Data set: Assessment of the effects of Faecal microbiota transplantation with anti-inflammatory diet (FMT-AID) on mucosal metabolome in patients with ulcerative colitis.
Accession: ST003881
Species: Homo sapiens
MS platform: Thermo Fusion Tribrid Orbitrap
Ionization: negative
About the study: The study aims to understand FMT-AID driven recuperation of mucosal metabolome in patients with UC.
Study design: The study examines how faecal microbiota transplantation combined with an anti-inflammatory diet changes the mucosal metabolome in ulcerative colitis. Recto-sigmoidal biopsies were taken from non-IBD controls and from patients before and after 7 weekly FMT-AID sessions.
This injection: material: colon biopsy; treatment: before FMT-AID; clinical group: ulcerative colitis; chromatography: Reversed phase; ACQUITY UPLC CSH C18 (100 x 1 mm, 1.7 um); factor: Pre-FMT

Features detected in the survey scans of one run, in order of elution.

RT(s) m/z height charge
582 160.9763 9.9e3 -
584 453.2858 6.6e4 -
584 259.1916 6.5e4 -
584 179.0713 6.2e4 -
584 381.2648 5.7e4 -
584 413.2177 4.8e4 -
584 395.2206 4.4e4 -
584 357.2649 1.7e4 -
584 307.1551 1.5e4 -
586 425.3023 5.5e4 -
586 407.2805 3.8e4 -
586 229.1810 2.9e4 -
586 450.2992 2.7e4 -
586 636.3496 2.4e4 -
586 173.1183 1.6e4 -
586 335.1904 1.3e4 -
588 535.2658 8.0e4 -
588 173.5381 5.6e4 -
588 377.2005 4.2e4 -
588 387.1946 3.4e4 -
588 457.1908 1.4e4 -
588 257.1396 1.3e4 -
589 213.1497 7.2e4 -
589 421.1555 6.3e4 -
589 329.1970 1.5e4 -
591 249.1134 3.1e4 -
591 359.2228 2.0e4 -
591 427.1583 1.4e4 -
591 130.9467 1.2e4 -
593 522.1914 1.2e5 -
593 257.1760 9.0e4 -
593 569.3333 8.8e4 -
593 426.2168 6.2e4 -
593 222.0772 4.3e4 -
593 311.1855 3.3e4 -
593 469.3647 3.0e4 -
593 532.2891 2.5e4 -
593 385.2054 2.0e4 -
593 565.2845 1.7e4 -
593 283.2434 1.6e4 -
593 363.2099 1.3e4 -
595 548.2972 1.1e5 1
595 374.3277 5.6e4 -
595 241.1446 4.1e4 -
595 490.1665 3.7e4 -
595 432.1612 3.2e4 -
595 717.4378 2.5e4 -
595 449.1633 1.7e4 -
597 403.1583 1.1e5 1
597 371.2205 1.0e5 1
597 451.1636 6.4e4 1
597 388.3433 3.7e4 -
597 690.3964 2.3e4 -
597 470.2301 2.3e4 -
597 501.1784 2.0e4 -
597 616.2850 2.0e4 -
597 580.2351 1.9e4 -
597 194.9059 1.7e4 -
597 607.4736 1.7e4 -
597 238.0722 1.6e4 -
597 488.3146 1.5e4 -
597 312.2262 1.4e4 -
597 526.2945 9.8e3 -
598 475.1975 9.4e4 -
598 433.1910 8.6e4 1
598 334.0910 7.5e4 -
598 287.2230 6.1e4 -
598 201.1496 5.3e4 -
598 343.2126 3.4e4 -
598 439.2079 3.0e4 1
598 376.9854 2.4e4 -
598 498.2889 2.4e4 -
598 349.2384 2.0e4 -
598 387.2214 1.6e4 -
598 355.6693 1.2e4 -
600 361.2384 7.9e4 1
600 415.1798 3.3e4 -
600 300.2546 2.7e4 -
600 422.1323 2.3e4 -
600 339.2096 2.3e4 -
600 527.2690 2.2e4 -
600 130.9286 1.6e4 -
600 193.0999 1.6e4 -
600 399.2214 1.5e4 -
600 425.2006 1.4e4 -
602 311.2228 8.2e4 -
602 377.1065 5.2e4 1
602 553.3211 4.8e4 -
602 339.1668 4.0e4 -
602 302.6336 3.2e4 -
602 341.2335 2.0e4 -
602 529.3214 1.4e4 -
602 130.9468 1.3e4 -
604 453.3334 1.2e5 -
604 275.1654 1.0e5 -
604 500.2784 5.5e4 1
604 380.2808 3.2e4 -
604 264.0879 3.0e4 -
604 666.3957 1.8e4 -
604 398.1322 1.7e4 -
604 459.1484 1.3e4 -
604 541.2848 1.3e4 -
605 239.1654 7.0e4 -
605 367.1916 5.3e4 -
605 491.2765 5.1e4 -
605 369.1743 2.3e4 -
605 462.1678 1.5e4 -
605 104.9537 1.4e4 -
605 125.0355 1.1e4 -
607 279.2331 1.2e5 1
607 271.1917 6.9e4 -
607 371.1899 4.4e4 -
607 283.1916 2.6e4 -
607 84.9905 1.5e4 -
607 325.2384 1.4e4 -
607 199.0976 1.1e4 -
609 247.1705 7.4e4 -
609 391.2703 4.8e4 -
609 466.1665 2.8e4 -
609 239.0676 2.8e4 -
609 401.2006 2.7e4 -
609 408.1611 2.4e4 -
609 521.2581 2.0e4 -
609 255.1967 1.9e4 -
609 429.1593 1.8e4 -
609 512.2782 1.6e4 -
609 114.9897 1.2e4 -
611 379.1566 1.1e5 1
611 375.1849 7.9e4 -
611 389.2369 5.3e4 -
611 461.1645 5.1e4 -
611 257.2124 4.1e4 -
611 427.1639 4.0e4 -
611 556.3301 3.7e4 1
611 645.3396 3.5e4 -
611 528.3088 3.1e4 -
611 362.1151 3.0e4 -
611 405.2858 2.9e4 -
611 393.1955 2.8e4 -
611 523.2739 2.3e4 -
611 377.2099 2.2e4 -
611 463.1117 1.7e4 -
611 571.3312 1.5e4 -
611 529.2844 1.4e4 -
611 429.2124 1.2e4 -
611 455.2285 1.1e4 -
613 470.3488 2.7e4 -
613 512.2677 2.2e4 -
613 567.3000 2.1e4 -
613 325.1724 1.9e4 -
613 429.2316 1.5e4 -
613 523.3465 1.4e4 -
613 606.2748 1.4e4 -
613 657.3316 1.3e4 -
613 765.5685 1.2e4 -
613 180.0302 9.8e3 -
614 294.2157 2.1e4 -
614 443.2111 1.7e4 -
614 155.0016 1.5e4 -
616 594.3780 6.0e4 1
616 337.2386 3.0e4 -
616 229.1810 3.0e4 -
616 493.2632 1.6e4 -
616 372.9015 1.3e4 -
618 451.3542 7.2e4 -
618 305.2124 6.6e4 -
618 509.2943 6.2e4 -
618 407.1875 3.1e4 -
618 477.2496 2.7e4 -
618 509.2583 2.6e4 -
618 309.2073 2.6e4 -
618 507.2789 1.9e4 -
618 568.3315 1.3e4 -
618 369.2283 1.2e4 -
618 262.9119 1.2e4 -
618 378.1100 1.0e4 -
620 192.9288 1.2e5 -
620 551.3050 1.2e5 1
620 285.2073 9.7e4 -
620 497.2945 9.4e4 1
620 527.3050 8.8e4 -
620 541.3206 8.0e4 1
620 599.3205 7.9e4 1
620 499.3102 6.6e4 -
620 383.2229 5.5e4 -
620 194.9243 4.7e4 -
620 748.5292 4.5e4 1
620 786.5300 3.6e4 1
620 810.5299 3.2e4 1
620 198.9316 3.0e4 -
620 456.2511 3.0e4 -
620 409.2362 2.8e4 -
620 497.2584 2.8e4 -
620 525.2894 2.0e4 -
620 333.1354 1.8e4 -
620 521.2947 1.6e4 -
620 462.2688 1.6e4 -
620 614.3734 1.6e4 -
620 605.3134 1.5e4 -
620 446.9059 1.4e4 -
620 861.5508 1.2e4 -
620 311.2290 1.2e4 -
620 168.0302 1.2e4 -
620 294.9535 1.0e4 -
622 506.3253 1.1e5 1
622 393.1718 7.9e4 1
622 495.2790 6.9e4 1
622 511.2737 6.4e4 -
622 515.3049 5.8e4 1
622 511.3104 5.8e4 -
622 521.3308 4.3e4 -
622 555.3363 4.1e4 -
622 885.5511 3.7e4 1
622 513.2893 3.6e4 -
622 549.2887 3.1e4 -
622 789.5491 3.0e4 -
622 523.3109 2.8e4 -
622 226.9661 2.7e4 -
622 365.1404 2.7e4 -
622 511.2571 2.6e4 -
622 467.2480 2.6e4 -
622 419.2570 2.5e4 -
622 804.5768 2.4e4 1
622 595.2892 2.0e4 -
622 384.9355 1.9e4 -
622 309.1533 1.9e4 -
622 465.2320 1.8e4 -
622 495.3156 1.8e4 -
622 675.3281 1.8e4 -
622 546.2820 1.7e4 -
622 479.2843 1.7e4 -
622 543.3001 1.6e4 -
622 473.2379 1.6e4 -
622 356.9792 1.4e4 -
622 399.1486 1.4e4 -
622 509.3305 1.3e4 -
622 202.9970 1.2e4 -
622 554.3255 1.2e4 -
622 447.1439 1.1e4 -
622 693.6238 1.1e4 -
622 322.8869 1.1e4 -
622 640.3894 1.0e4 -
622 540.2994 1.0e4 -
623 328.1622 8.4e4 2
623 642.4052 2.0e4 -
623 539.3056 1.7e4 -
623 327.1641 1.5e4 -
623 834.5297 1.2e4 -
623 159.9468 1.2e4 -
625 291.1604 9.1e4 1
625 331.2046 4.2e4 -
625 539.3420 3.8e4 -
625 270.2077 3.2e4 -
625 408.3122 3.1e4 -
625 337.1844 2.9e4 -
625 305.1891 1.6e4 -
625 116.9307 9.2e3 -
627 339.2151 7.0e4 1
627 376.1556 5.6e4 -
627 448.2470 2.8e4 -
627 555.3000 2.2e4 -
627 701.5135 2.0e4 -
627 287.2230 1.5e4 -
627 769.5031 1.3e4 -
629 267.1967 6.2e4 -
629 307.2048 3.7e4 -
629 557.4577 2.5e4 -
629 407.2028 2.4e4 -
629 835.5346 1.4e4 -
629 425.2581 1.2e4 -
630 314.1679 2.3e4 -
630 378.2417 2.2e4 -
630 477.3435 1.6e4 -
630 417.2412 1.4e4 -
632 355.2046 4.3e4 -
632 313.1758 4.1e4 -
632 482.2524 4.0e4 -
632 254.6231 3.3e4 -
632 477.1793 2.4e4 -
632 536.2998 2.3e4 -
632 353.1794 2.0e4 -
632 429.1738 1.9e4 -
632 325.1956 1.6e4 -
632 357.2016 1.6e4 -
632 812.5467 1.5e4 -
632 836.5445 1.4e4 -
632 537.2899 1.3e4 -
632 522.3355 1.1e4 -
634 407.2570 6.7e4 1
634 525.3030 4.3e4 -
634 409.2726 3.7e4 -
634 283.2281 3.2e4 -
634 726.5642 2.9e4 -
634 299.2229 2.8e4 -
634 101.9413 1.4e4 -
634 276.1721 1.2e4 -
634 342.1994 1.1e4 -
636 365.2310 9.1e4 -
636 305.1760 8.8e4 1
636 315.1967 6.0e4 -
636 173.5383 4.5e4 -
636 333.2204 3.8e4 -
636 434.2759 1.4e4 -
636 99.0086 1.1e4 -
636 160.9763 1.1e4 -
638 562.3151 8.0e4 -
638 459.2729 6.0e4 -
638 397.1691 4.1e4 -
638 129.9362 2.0e4 -
638 355.3220 1.7e4 -
638 778.5660 1.2e4 -
638 138.0195 9.8e3 -
639 377.2730 9.1e4 1
639 522.2838 6.9e4 -
639 788.5458 6.7e4 -
639 360.1607 5.2e4 -
639 353.2006 4.1e4 -
639 91.0130 2.8e4 -
639 760.5141 2.2e4 -
639 353.2157 2.1e4 -
639 510.2984 1.4e4 -
639 435.2880 1.2e4 -
639 523.3466 1.1e4 -
639 415.2256 1.1e4 -
641 542.3126 6.6e4 1
641 606.3027 5.7e4 -
641 372.3120 4.5e4 -
641 619.2893 4.3e4 1
641 299.1490 4.2e4 -
641 483.3153 2.5e4 -
641 362.2834 2.2e4 -
641 503.2651 2.1e4 -
641 481.2640 2.0e4 -
641 513.2742 1.4e4 -
641 771.5195 1.3e4 -
641 540.3459 1.3e4 -
641 375.2307 1.3e4 -
641 341.1797 1.3e4 -
641 682.5914 1.3e4 -
641 522.3247 1.0e4 -
643 483.2424 7.0e4 1
643 518.2500 3.5e4 -
643 403.1638 3.3e4 -
643 361.2057 3.0e4 -
643 532.3023 2.4e4 -
643 311.1795 1.8e4 -
643 100.9349 1.8e4 -
643 299.1602 1.3e4 -
643 145.0869 1.2e4 -
645 269.2124 1.1e5 1
645 293.2124 4.3e4 -
645 612.3311 3.6e4 -
645 656.3186 2.3e4 -
645 130.9468 2.0e4 -
645 333.1840 1.8e4 -
645 165.0192 1.6e4 -
645 373.1694 1.6e4 -
645 65.3700 1.4e4 -
645 616.3895 1.2e4 -
647 442.1665 8.8e4 1
647 305.2488 7.4e4 1
647 243.1967 7.4e4 -
647 594.3960 7.3e4 1
647 284.2233 6.8e4 -
647 544.2663 4.5e4 -
647 592.2658 4.0e4 -
647 391.1798 2.3e4 -
647 405.1740 2.0e4 -
647 187.9418 2.0e4 -
647 624.3945 1.9e4 -
647 325.1734 1.7e4 -
647 596.3631 1.7e4 -
647 325.1957 1.7e4 -
647 321.2110 1.7e4 -
647 232.9319 1.5e4 -
647 327.2907 1.5e4 -
647 185.1183 1.2e4 -
647 116.9303 1.1e4 -
647 377.2096 1.0e4 -
648 114.9339 8.5e4 -
648 275.1689 7.8e4 -
648 437.3040 7.5e4 1
648 309.1747 6.9e4 -
648 299.0312 5.9e4 -
648 374.1323 5.4e4 -
648 118.9267 4.9e4 -
648 384.1611 3.4e4 -
648 301.2387 2.4e4 -
648 353.2158 2.4e4 -
648 132.9483 2.2e4 -
648 376.1294 2.2e4 -
648 311.1603 2.0e4 -
648 397.2267 1.9e4 -
648 100.9445 1.8e4 -
648 311.1581 1.8e4 -
648 130.9603 1.8e4 -
648 421.2268 1.7e4 -
648 418.3096 1.6e4 -
648 405.1595 1.2e4 -
650 438.2627 8.5e4 -
